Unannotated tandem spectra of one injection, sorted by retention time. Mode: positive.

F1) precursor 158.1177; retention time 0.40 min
strong (over 10%): 116.1098	158.1173

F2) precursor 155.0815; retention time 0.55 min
weak (up to 10%): 155.0288	155.1344
strong (over 10%): 155.0819	155.1049

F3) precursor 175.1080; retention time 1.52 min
weak (up to 10%): 140.0017
strong (over 10%): 115.0846	128.1035	133.0950	175.1046

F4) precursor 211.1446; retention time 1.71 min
weak (up to 10%): 114.1206	138.1608	155.1727	183.1541
strong (over 10%): 114.0916	115.0935	120.0507	138.1293	150.8983	154.0731	155.1520	155.8322	211.1477

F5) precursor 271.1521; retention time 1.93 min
weak (up to 10%): 165.1584	166.0920
strong (over 10%): 148.0621	163.0712	165.0881	249.0868

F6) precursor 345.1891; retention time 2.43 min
weak (up to 10%): 163.0727	163.9895	178.1035	207.0411	207.0683	207.1610	207.2314	238.8008	240.1329	269.1941	269.2626	283.1534
strong (over 10%): 177.0872	207.0993	239.1207	269.1354

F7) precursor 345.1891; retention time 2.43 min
weak (up to 10%): 157.1020	164.7984	177.1342	207.7683	253.1437
strong (over 10%): 163.0714	177.0896	178.0909	207.0981

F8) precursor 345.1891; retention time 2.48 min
weak (up to 10%): 163.1618	163.1974	165.0840	177.1250	207.1768	208.1064	251.9357	253.1413	254.1519
strong (over 10%): 163.0713	177.0878	178.0910	180.1061	207.0977	207.1321

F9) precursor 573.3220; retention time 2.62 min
weak (up to 10%): 113.1524	163.0763	207.9081	223.1443	227.1227	315.2643	316.1551	316.1939	436.2104	538.7477	541.7134	542.1533	543.1909	543.2881
strong (over 10%): 283.1515	284.1542	314.3284	315.1439	315.1783	328.1270	541.2906	542.3018

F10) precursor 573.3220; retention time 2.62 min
weak (up to 10%): 142.1176	195.0987	227.1372	229.7523	283.2643	315.2149	431.1813	541.2934	565.8461
strong (over 10%): 207.0977	227.1238	283.1534	284.1606	315.1803	477.2433

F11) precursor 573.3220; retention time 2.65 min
weak (up to 10%): 302.8832	387.6632	478.2474	509.3570	529.1633	539.0223	539.3698	541.4243	541.5722	541.6268	542.4479	550.7038
strong (over 10%): 207.0864	207.9876	301.1543	303.1816	315.1801	316.1817	509.2661	533.0446	541.2979	542.3079

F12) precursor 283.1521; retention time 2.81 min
weak (up to 10%): 176.0934	177.1486	177.1667	202.7923	207.0757	207.2407	208.0939	208.1104
strong (over 10%): 177.0872	178.0821	207.0993

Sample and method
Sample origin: Salinispora vitiensis
Instrument: 6520 Quadrupole Time-of-Flight LC/MS
Study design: Twenty-one Salinispora strains were grown in A1 medium in triplicate and extracted with ethyl acetate after 7 and 12 days of culture. The study profiles chemical diversity (chemotyping) across species and strains, with medium blanks as controls.
Time: day 12
Medium: A1 medium
Strain: CNT_148
Setting: isolation site: Fiji
Extract: ethyl acetate
Title: Salinispora chemotyping project
Accession: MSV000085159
